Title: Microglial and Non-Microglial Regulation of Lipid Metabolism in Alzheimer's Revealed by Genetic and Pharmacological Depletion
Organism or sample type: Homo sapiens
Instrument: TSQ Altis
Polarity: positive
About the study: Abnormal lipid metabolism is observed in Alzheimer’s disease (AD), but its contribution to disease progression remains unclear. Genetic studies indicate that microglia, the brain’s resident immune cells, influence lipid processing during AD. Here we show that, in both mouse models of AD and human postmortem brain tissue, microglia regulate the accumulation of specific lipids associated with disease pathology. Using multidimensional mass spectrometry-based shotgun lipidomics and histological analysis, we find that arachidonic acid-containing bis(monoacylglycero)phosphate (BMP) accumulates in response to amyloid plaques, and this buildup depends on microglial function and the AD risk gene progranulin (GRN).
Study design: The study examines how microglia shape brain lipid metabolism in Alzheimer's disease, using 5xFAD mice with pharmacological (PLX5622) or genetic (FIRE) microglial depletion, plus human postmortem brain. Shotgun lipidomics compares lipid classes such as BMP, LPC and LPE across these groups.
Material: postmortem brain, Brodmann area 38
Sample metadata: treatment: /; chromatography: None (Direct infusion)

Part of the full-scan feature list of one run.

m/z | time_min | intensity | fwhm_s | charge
959.5 | 6.56 | 2.5e5 | 14 | -
982.2 | 6.56 | 2.1e5 | 10 | -
977.6 | 6.56 | 1.9e5 | 3 | -
935.5 | 6.57 | 2.9e5 | 48 | -
871.0 | 6.57 | 2.9e5 | 14 | -
985.3 | 6.57 | 2.3e5 | 14 | -
988.7 | 6.57 | 2.2e5 | 17 | -
886.1 | 6.59 | 2.6e5 | 14 | -
958.6 | 6.59 | 2.3e5 | 31 | -
885.2 | 6.59 | 1.9e5 | 6 | -
614.2 | 6.60 | 2.9e5 | 38 | -
865.2 | 6.60 | 2.8e5 | 18 | -
950.3 | 6.60 | 2.5e5 | 30 | -
658.0 | 6.60 | 2.5e5 | 4 | -
907.9 | 6.60 | 2.2e5 | 7 | -
731.2 | 6.61 | 2.9e5 | 6 | -
619.8 | 6.61 | 2.8e5 | 7 | -
621.8 | 6.61 | 2.7e5 | 14 | -
623.9 | 6.61 | 2.5e5 | 10 | -
855.3 | 6.61 | 1.8e5 | 6 | -
977.2 | 6.61 | 1.8e5 | 10 | -
744.9 | 6.63 | 2.8e5 | 14 | -
623.0 | 6.63 | 2.7e5 | 15 | -
902.0 | 6.63 | 2.5e5 | 9 | -
966.5 | 6.64 | 2.7e5 | 30 | -
643.9 | 6.64 | 2.6e5 | 24 | -
960.6 | 6.64 | 2.5e5 | 17 | -
908.3 | 6.64 | 2.3e5 | 18 | -
989.9 | 6.64 | 2.2e5 | 25 | -
995.3 | 6.64 | 2.0e5 | 9 | -
998.7 | 6.65 | 2.5e5 | 9 | -
614.1 | 6.65 | 2.3e5 | 4 | -
618.0 | 6.67 | 2.9e5 | 18 | -
626.4 | 6.67 | 2.8e5 | 15 | -
965.1 | 6.67 | 2.3e5 | 15 | -
649.3 | 6.68 | 2.9e5 | 9 | -
647.9 | 6.68 | 2.7e5 | 16 | -
920.1 | 6.68 | 2.3e5 | 6 | -
994.2 | 6.68 | 2.0e5 | 13 | -
883.8 | 6.69 | 2.6e5 | 9 | -
997.9 | 6.69 | 2.0e5 | 6 | -
959.1 | 6.69 | 1.9e5 | 5 | -
978.8 | 6.71 | 2.6e5 | 29 | -
672.2 | 6.71 | 2.3e5 | 8 | -
962.2 | 6.71 | 2.3e5 | 5 | -
886.9 | 6.71 | 2.1e5 | 30 | -
716.9 | 6.72 | 2.8e5 | 9 | -
967.1 | 6.72 | 2.7e5 | 34 | -
626.9 | 6.75 | 2.9e5 | 33 | -
859.1 | 6.75 | 2.8e5 | 13 | -
959.6 | 6.75 | 2.5e5 | 13 | -
928.5 | 6.75 | 2.5e5 | 9 | -
988.6 | 6.75 | 2.3e5 | 18 | -
933.1 | 6.76 | 2.6e5 | 28 | -
690.1 | 6.77 | 2.9e5 | 21 | -
677.7 | 6.77 | 2.9e5 | 18 | -
657.9 | 6.77 | 2.8e5 | 6 | -
940.7 | 6.77 | 2.7e5 | 38 | -
975.7 | 6.77 | 2.3e5 | 31 | -
903.4 | 6.77 | 2.3e5 | 14 | -
909.9 | 6.79 | 2.5e5 | 6 | -
984.8 | 6.79 | 2.4e5 | 12 | -
912.5 | 6.80 | 2.7e5 | 19 | -
628.3 | 6.80 | 2.7e5 | 26 | -
993.3 | 6.80 | 2.5e5 | 13 | -
905.1 | 6.80 | 2.4e5 | 9 | -
989.1 | 6.80 | 2.0e5 | 13 | -
902.0 | 6.81 | 2.6e5 | 6 | -
907.8 | 6.81 | 2.6e5 | 9 | -
855.2 | 6.81 | 2.5e5 | 9 | -
822.9 | 6.81 | 2.4e5 | 6 | -
878.3 | 6.83 | 2.9e5 | 6 | -
879.5 | 6.84 | 2.6e5 | 9 | -
856.8 | 6.84 | 2.6e5 | 6 | -
972.7 | 6.85 | 2.8e5 | 8 | -
922.9 | 6.85 | 2.6e5 | 7 | -
932.1 | 6.85 | 2.4e5 | 10 | -
887.2 | 6.85 | 2.0e5 | 5 | -
993.8 | 6.85 | 1.9e5 | 9 | -
951.8 | 6.87 | 2.4e5 | 16 | -
958.0 | 6.88 | 2.3e5 | 11 | -
943.3 | 6.88 | 2.1e5 | 5 | -
828.9 | 6.91 | 1.9e5 | 6 | -
640.9 | 6.92 | 2.6e5 | 6 | -
874.0 | 6.93 | 2.6e5 | 4 | -
